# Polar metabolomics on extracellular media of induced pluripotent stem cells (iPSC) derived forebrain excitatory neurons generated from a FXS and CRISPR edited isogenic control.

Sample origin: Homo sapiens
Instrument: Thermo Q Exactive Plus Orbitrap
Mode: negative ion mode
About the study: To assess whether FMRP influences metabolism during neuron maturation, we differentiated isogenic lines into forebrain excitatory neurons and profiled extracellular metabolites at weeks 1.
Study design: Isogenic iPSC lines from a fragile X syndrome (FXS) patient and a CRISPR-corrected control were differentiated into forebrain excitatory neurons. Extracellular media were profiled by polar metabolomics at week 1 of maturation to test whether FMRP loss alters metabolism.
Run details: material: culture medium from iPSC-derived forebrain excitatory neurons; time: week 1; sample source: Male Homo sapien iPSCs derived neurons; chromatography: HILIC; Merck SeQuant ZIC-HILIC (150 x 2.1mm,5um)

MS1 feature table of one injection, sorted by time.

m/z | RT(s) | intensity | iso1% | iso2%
160.070 | 216 | 9.0e4 | - | -
84.019 | 216 | 8.9e4 | - | -
197.057 | 216 | 8.8e4 | - | -
181.051 | 216 | 8.7e4 | - | -
126.030 | 216 | 8.3e4 | - | -
189.089 | 216 | 8.2e4 | - | -
176.065 | 216 | 8.2e4 | - | -
151.070 | 216 | 8.1e4 | - | -
199.098 | 216 | 7.8e4 | - | -
216.052 | 216 | 7.6e4 | - | -
152.082 | 216 | 7.6e4 | - | -
170.072 | 216 | 7.5e4 | - | -
121.003 | 216 | 7.3e4 | - | -
164.057 | 216 | 7.1e4 | - | -
180.041 | 216 | 6.9e4 | - | -
217.084 | 216 | 6.8e4 | - | -
186.067 | 216 | 6.6e4 | - | -
149.071 | 216 | 6.5e4 | - | -
175.098 | 216 | 6.4e4 | - | -
208.062 | 216 | 6.1e4 | - | -
206.068 | 216 | 6.0e4 | - | -
155.045 | 216 | 6.0e4 | - | -
72.008 | 216 | 6.0e4 | - | -
171.030 | 216 | 5.9e4 | - | -
124.059 | 216 | 5.9e4 | - | -
257.079 | 216 | 5.7e4 | - | -
84.044 | 216 | 5.6e4 | - | -
199.081 | 216 | 5.6e4 | - | -
192.077 | 216 | 5.5e4 | - | -
174.086 | 216 | 5.3e4 | - | -
99.007 | 216 | 5.3e4 | - | -
147.075 | 216 | 5.3e4 | - | -
221.104 | 216 | 5.2e4 | - | -
129.045 | 216 | 5.1e4 | - | -
284.127 | 216 | 4.9e4 | - | -
233.068 | 216 | 4.8e4 | - | -
217.109 | 216 | 4.8e4 | - | -
167.045 | 216 | 4.6e4 | - | -
185.057 | 216 | 4.6e4 | - | -
194.056 | 216 | 4.5e4 | - | -
203.076 | 216 | 4.5e4 | - | -
151.014 | 216 | 4.5e4 | - | -
163.025 | 216 | 4.5e4 | - | -
103.029 | 216 | 4.3e4 | - | -
221.068 | 216 | 4.2e4 | - | -
211.062 | 216 | 4.1e4 | - | -
293.127 | 216 | 3.8e4 | - | -
235.083 | 216 | 3.6e4 | - | -
268.132 | 216 | 3.4e4 | - | -
238.093 | 216 | 3.3e4 | - | -
94.037 | 218 | 3.9e4 | - | -
167.057 | 220 | 1.1e5 | - | -
165.018 | 220 | 5.2e4 | - | -
169.051 | 222 | 1.9e5 | - | -
126.019 | 222 | 8.7e4 | - | -
108.044 | 222 | 8.3e4 | - | -
76.987 | 222 | 8.0e4 | - | -
201.041 | 222 | 7.4e4 | - | -
186.041 | 222 | 7.4e4 | - | -
141.030 | 222 | 6.8e4 | - | -
83.032 | 222 | 6.4e4 | - | -
96.044 | 222 | 6.3e4 | - | -
109.003 | 222 | 6.2e4 | - | -
204.052 | 222 | 5.7e4 | - | -
123.038 | 222 | 5.0e4 | - | -
122.966 | 222 | 4.9e4 | - | -
137.009 | 222 | 4.9e4 | - | -
109.051 | 222 | 4.5e4 | - | -
211.081 | 222 | 4.4e4 | - | -
127.014 | 222 | 4.3e4 | - | -
128.071 | 222 | 3.6e4 | - | -
147.038 | 222 | 3.4e4 | - | -
228.107 | 222 | 3.3e4 | - | -
106.036 | 223 | 7.9e4 | - | -
79.956 | 223 | 5.7e4 | - | -
186.067 | 223 | 5.4e4 | - | -
124.059 | 223 | 5.0e4 | - | -
174.030 | 223 | 4.8e4 | - | -
147.075 | 223 | 4.4e4 | - | -
130.050 | 223 | 3.9e4 | - | -
125.071 | 225 | 4.9e4 | - | -
207.052 | 225 | 4.2e4 | - | -
268.925 | 225 | 3.4e4 | - | -
88.047 | 226 | 2.0e5 | - | -
263.077 | 226 | 7.7e4 | - | -
158.081 | 226 | 5.5e4 | - | -
95.979 | 226 | 4.5e4 | - | -
157.086 | 226 | 4.1e4 | - | -
139.006 | 226 | 3.3e4 | - | -
92.974 | 228 | 4.1e4 | - | -
162.959 | 229 | 1.3e5 | - | -
100.984 | 229 | 6.9e4 | - | -
103.998 | 229 | 4.5e4 | - | -
220.101 | 229 | 4.4e4 | - | -
134.894 | 230 | 4.4e4 | - | -
140.107 | 230 | 4.2e4 | - | -
139.039 | 230 | 3.8e4 | - | -
190.048 | 230 | 3.8e4 | - | -
111.008 | 230 | 3.7e4 | - | -
116.927 | 232 | 3.0e5 | - | -
166.050 | 232 | 1.8e5 | - | -
138.055 | 232 | 1.1e5 | - | -
136.039 | 232 | 4.9e4 | - | -
230.041 | 232 | 4.6e4 | - | -
121.003 | 232 | 4.6e4 | - | -
164.020 | 232 | 4.5e4 | - | -
103.029 | 232 | 4.2e4 | - | -
211.062 | 232 | 3.4e4 | - | -
99.055 | 232 | 3.2e4 | - | -
345.126 | 233 | 1.6e5 | - | -
344.130 | 233 | 4.1e4 | - | -
122.060 | 235 | 6.6e4 | - | -
255.089 | 235 | 5.6e4 | - | -
110.071 | 235 | 4.8e4 | - | -
259.055 | 235 | 4.5e4 | - | -
190.081 | 235 | 3.8e4 | - | -
144.066 | 236 | 1.6e5 | - | -
112.050 | 236 | 6.0e4 | - | -
170.072 | 236 | 5.9e4 | - | -
168.077 | 236 | 5.7e4 | - | -
217.084 | 236 | 5.2e4 | - | -
206.068 | 236 | 5.0e4 | - | -
148.070 | 236 | 4.9e4 | - | -
171.030 | 236 | 4.9e4 | - | -
127.014 | 236 | 4.8e4 | - | -
121.014 | 236 | 4.2e4 | - | -
165.030 | 236 | 3.8e4 | - | -
112.014 | 236 | 3.7e4 | - | -
194.057 | 236 | 3.6e4 | - | -
224.104 | 238 | 1.4e5 | 5 | -
199.098 | 238 | 5.2e4 | - | -
107.060 | 238 | 4.8e4 | - | -
117.020 | 239 | 2.0e5 | - | -
106.043 | 239 | 8.4e4 | - | -
176.093 | 239 | 6.3e4 | - | -
109.003 | 239 | 5.9e4 | - | -
152.082 | 239 | 5.7e4 | - | -
176.065 | 239 | 5.5e4 | - | -
208.062 | 239 | 5.4e4 | - | -
163.069 | 239 | 5.4e4 | - | -
164.057 | 239 | 5.2e4 | - | -
124.059 | 239 | 5.0e4 | - | -
141.020 | 239 | 5.0e4 | - | -
168.041 | 239 | 5.0e4 | - | -
134.894 | 239 | 4.9e4 | - | -
173.065 | 239 | 4.7e4 | - | -
76.987 | 239 | 4.7e4 | - | -
71.012 | 239 | 4.7e4 | - | -
85.039 | 239 | 4.5e4 | - | -
179.093 | 239 | 4.4e4 | - | -
119.048 | 241 | 6.5e4 | - | -
129.045 | 241 | 6.0e4 | - | -
216.052 | 241 | 5.5e4 | - | -
124.014 | 241 | 5.4e4 | - | -
186.067 | 241 | 5.1e4 | - | -
188.082 | 241 | 4.9e4 | - | -
145.059 | 241 | 4.6e4 | - | -
84.044 | 241 | 4.5e4 | - | -
198.041 | 241 | 4.4e4 | - | -
112.003 | 241 | 4.2e4 | - | -
107.031 | 241 | 4.0e4 | - | -
99.055 | 241 | 3.3e4 | - | -
312.012 | 242 | 5.7e4 | - | -
151.039 | 242 | 3.9e4 | - | -
217.109 | 242 | 3.7e4 | - | -
136.990 | 243 | 1.2e5 | - | -
123.038 | 245 | 4.5e4 | - | -
74.992 | 245 | 4.0e4 | - | -
150.041 | 245 | 3.6e4 | - | -
76.987 | 245 | 3.4e4 | - | -
106.044 | 246 | 7.0e4 | - | -
113.023 | 246 | 6.1e4 | - | -
211.081 | 246 | 4.1e4 | - | -
160.087 | 246 | 4.0e4 | - | -
107.039 | 246 | 3.9e4 | - | -
192.041 | 246 | 3.7e4 | - | -
204.052 | 246 | 3.6e4 | - | -
188.046 | 246 | 3.6e4 | - | -
117.020 | 248 | 2.0e5 | - | -
192.077 | 248 | 5.1e4 | - | -
72.008 | 248 | 4.3e4 | - | -
166.017 | 249 | 5.4e4 | - | -
122.966 | 249 | 4.8e4 | - | -
182.056 | 249 | 4.1e4 | - | -
93.027 | 249 | 4.0e4 | - | -
127.014 | 249 | 4.0e4 | - | -
194.057 | 249 | 3.9e4 | - | -
281.108 | 251 | 1.3e5 | - | -
167.107 | 251 | 3.7e4 | - | -
228.932 | 252 | 1.0e5 | - | -
139.006 | 252 | 3.9e4 | - | -
128.071 | 252 | 3.9e4 | - | -
158.081 | 252 | 3.9e4 | - | -
119.975 | 252 | 3.2e4 | - | -
143.070 | 254 | 5.3e4 | - | -
157.086 | 254 | 4.5e4 | - | -
217.084 | 254 | 4.3e4 | - | -
154.946 | 254 | 4.2e4 | - | -
115.003 | 255 | 1.0e5 | - | -
165.018 | 255 | 6.1e4 | - | -
103.039 | 255 | 6.1e4 | - | -
171.102 | 255 | 5.5e4 | - | -
194.905 | 255 | 4.8e4 | - | -
176.065 | 255 | 4.1e4 | - | -
153.066 | 255 | 3.8e4 | - | -
117.020 | 257 | 1.7e5 | - | -
186.041 | 257 | 5.0e4 | - | -
112.003 | 257 | 3.8e4 | - | -
148.070 | 257 | 3.2e4 | - | -
139.006 | 258 | 3.9e4 | - | -
163.014 | 258 | 3.8e4 | - | -
260.094 | 259 | 7.7e4 | - | -
88.011 | 259 | 5.2e4 | - | -
74.992 | 259 | 4.6e4 | - | -
173.065 | 259 | 3.4e4 | - | -
304.084 | 259 | 3.3e4 | - | -
160.014 | 259 | 3.3e4 | - | -
184.097 | 261 | 5.6e4 | - | -
305.079 | 261 | 5.5e4 | - | -
156.066 | 261 | 4.0e4 | - | -
168.049 | 262 | 6.4e4 | - | -
136.998 | 262 | 6.1e4 | - | -
170.081 | 262 | 4.4e4 | - | -
95.979 | 262 | 4.2e4 | - | -
431.190 | 262 | 3.8e4 | 14 | -
366.058 | 262 | 3.4e4 | - | -
353.049 | 264 | 8.4e4 | - | -
220.084 | 265 | 9.1e4 | - | -
137.054 | 265 | 7.2e4 | - | -
208.062 | 265 | 6.7e4 | - | -
192.088 | 265 | 6.4e4 | - | -
109.051 | 265 | 6.1e4 | - | -
163.069 | 265 | 6.1e4 | - | -
99.055 | 265 | 5.0e4 | - | -
151.014 | 265 | 5.0e4 | - | -
194.057 | 265 | 4.8e4 | - | -
240.108 | 265 | 3.4e4 | - | -
76.003 | 267 | 2.5e5 | - | -
110.043 | 267 | 1.5e5 | - | -
137.046 | 267 | 1.3e5 | - | -
97.003 | 267 | 1.1e5 | - | -
100.998 | 267 | 1.0e5 | - | -
109.003 | 267 | 9.3e4 | - | -
100.003 | 267 | 9.0e4 | - | -
126.019 | 267 | 7.4e4 | - | -
137.071 | 267 | 7.2e4 | - | -
207.088 | 267 | 7.1e4 | - | -
73.016 | 267 | 6.7e4 | - | -
96.044 | 267 | 6.7e4 | - | -
131.060 | 267 | 6.6e4 | - | -
141.030 | 267 | 6.2e4 | - | -
92.013 | 267 | 6.2e4 | - | -
171.030 | 267 | 5.7e4 | - | -
139.061 | 267 | 5.6e4 | - | -
125.071 | 267 | 5.2e4 | - | -
217.109 | 267 | 5.2e4 | - | -
92.971 | 267 | 4.7e4 | - | -
221.067 | 267 | 4.6e4 | - | -
326.066 | 267 | 3.9e4 | - | -
178.081 | 267 | 3.6e4 | - | -
148.014 | 267 | 3.6e4 | - | -
96.019 | 267 | 3.5e4 | - | -
400.112 | 268 | 1.4e5 | - | -
215.068 | 268 | 7.8e4 | - | -
115.058 | 268 | 7.1e4 | - | -
121.003 | 268 | 5.9e4 | - | -
135.044 | 268 | 5.8e4 | - | -
72.992 | 268 | 5.3e4 | - | -
198.088 | 268 | 5.2e4 | - | -
192.041 | 268 | 5.1e4 | - | -
130.050 | 268 | 4.5e4 | - | -
124.039 | 268 | 4.5e4 | - | -
205.092 | 268 | 4.4e4 | - | -
119.043 | 270 | 1.2e5 | - | -
84.019 | 270 | 9.2e4 | - | -
106.048 | 270 | 7.8e4 | - | -
176.065 | 270 | 7.5e4 | - | -
217.084 | 270 | 7.3e4 | - | -
123.066 | 270 | 7.0e4 | - | -
189.089 | 270 | 6.8e4 | - | -
151.070 | 270 | 6.4e4 | - | -
164.057 | 270 | 6.2e4 | - | -
112.970 | 270 | 6.1e4 | - | -
186.041 | 270 | 6.0e4 | - | -
124.014 | 270 | 5.5e4 | - | -
163.050 | 270 | 5.1e4 | - | -
124.059 | 270 | 4.7e4 | - | -
160.014 | 270 | 3.8e4 | - | -
157.086 | 270 | 3.8e4 | - | -
101.023 | 271 | 9.5e4 | - | -
147.019 | 272 | 3.9e4 | - | -
255.100 | 274 | 1.9e5 | - | -
108.032 | 274 | 1.4e5 | - | -
212.057 | 274 | 1.3e5 | - | -
144.019 | 274 | 1.3e5 | - | -
219.088 | 274 | 1.3e5 | - | -
165.041 | 274 | 1.1e5 | - | -
174.041 | 274 | 1.1e5 | - | -
90.970 | 274 | 1.0e5 | - | -
240.100 | 274 | 9.7e4 | - | -
244.084 | 274 | 9.7e4 | - | -
170.071 | 274 | 9.5e4 | - | -
149.082 | 274 | 8.5e4 | - | -
227.068 | 274 | 8.4e4 | - | -
138.019 | 274 | 8.3e4 | - | -
239.069 | 274 | 8.2e4 | - | -
141.020 | 274 | 8.2e4 | - | -
214.109 | 274 | 7.4e4 | - | -
188.082 | 274 | 7.2e4 | - | -
192.077 | 274 | 7.2e4 | - | -
220.059 | 274 | 7.0e4 | - | -
190.081 | 274 | 6.7e4 | - | -
242.068 | 274 | 6.7e4 | - | -
256.120 | 274 | 6.6e4 | - | -
250.085 | 274 | 6.5e4 | - | -
228.052 | 274 | 6.5e4 | - | -
216.052 | 274 | 6.4e4 | - | -
294.111 | 274 | 6.3e4 | - | -
168.041 | 274 | 6.3e4 | - | -
186.067 | 274 | 6.2e4 | - | -
163.025 | 274 | 6.2e4 | - | -
175.025 | 274 | 6.1e4 | - | -
199.098 | 274 | 6.0e4 | - | -
175.098 | 274 | 6.0e4 | - | -
173.065 | 274 | 5.6e4 | - | -
120.032 | 274 | 5.5e4 | - | -
162.041 | 274 | 5.1e4 | - | -
160.087 | 274 | 5.1e4 | - | -
233.068 | 274 | 5.0e4 | - | -
84.044 | 274 | 5.0e4 | - | -
127.014 | 274 | 4.9e4 | - | -
112.003 | 274 | 4.8e4 | - | -
235.083 | 274 | 4.6e4 | - | -
229.092 | 274 | 4.4e4 | - | -
137.939 | 274 | 3.8e4 | - | -
232.120 | 274 | 3.7e4 | - | -
242.080 | 274 | 3.7e4 | - | -
259.120 | 274 | 3.6e4 | - | -
261.111 | 274 | 3.4e4 | - | -
180.041 | 275 | 8.8e4 | - | -
76.987 | 275 | 4.9e4 | - | -
168.077 | 275 | 4.2e4 | - | -
260.052 | 275 | 3.5e4 | - | -
73.028 | 277 | 1.7e5 | - | -
262.067 | 277 | 3.5e4 | - | -
208.097 | 278 | 1.2e5 | - | -
243.081 | 278 | 1.0e5 | - | -
154.946 | 278 | 4.8e4 | - | -
107.038 | 280 | 1.1e5 | - | -
206.046 | 280 | 8.2e4 | - | -
168.049 | 280 | 6.4e4 | - | -
240.085 | 280 | 5.2e4 | - | -
158.081 | 280 | 4.0e4 | - | -
74.992 | 280 | 3.8e4 | - | -
154.025 | 280 | 3.4e4 | - | -
88.039 | 283 | 1.1e5 | - | -
148.070 | 283 | 5.6e4 | - | -
155.045 | 283 | 5.6e4 | - | -
134.894 | 283 | 5.1e4 | - | -
99.055 | 283 | 4.2e4 | - | -
303.081 | 283 | 3.4e4 | - | -
84.950 | 284 | 2.8e5 | - | -
130.050 | 284 | 6.0e4 | - | -
94.037 | 284 | 5.1e4 | - | -
153.066 | 284 | 4.9e4 | - | -
122.966 | 284 | 4.8e4 | - | -
129.045 | 284 | 4.3e4 | - | -
79.956 | 284 | 4.2e4 | - | -
151.014 | 284 | 3.9e4 | - | -
179.093 | 284 | 3.5e4 | - | -
197.046 | 284 | 3.4e4 | - | -
167.931 | 286 | 6.9e4 | - | -
135.050 | 286 | 5.8e4 | - | -
184.097 | 286 | 4.7e4 | - | -
194.056 | 286 | 3.3e4 | - | -
270.015 | 286 | 5.0e4 | - | -
144.102 | 287 | 6.7e4 | - | -
112.050 | 287 | 6.2e4 | - | -
95.979 | 287 | 5.2e4 | - | -
137.939 | 287 | 5.0e4 | - | -
281.100 | 287 | 4.4e4 | - | -
157.086 | 287 | 3.8e4 | - | -
398.087 | 287 | 2.4e5 | - | -
190.036 | 288 | 9.3e4 | - | -
103.998 | 288 | 5.8e4 | - | -
310.029 | 288 | 3.5e4 | - | -
117.020 | 290 | 1.9e5 | - | -
178.073 | 290 | 8.7e4 | - | -
72.992 | 290 | 5.2e4 | - | -
168.077 | 290 | 4.8e4 | - | -
207.080 | 290 | 3.9e4 | - | -
192.052 | 290 | 3.8e4 | - | -
222.099 | 290 | 3.3e4 | - | -
457.098 | 290 | 3.2e4 | - | -
136.998 | 291 | 6.4e4 | - | -
248.054 | 291 | 4.9e4 | - | -
235.083 | 291 | 3.3e4 | - | -
348.107 | 291 | 3.3e4 | - | -
294.179 | 293 | 5.9e4 | - | -
134.894 | 293 | 5.3e4 | - | -
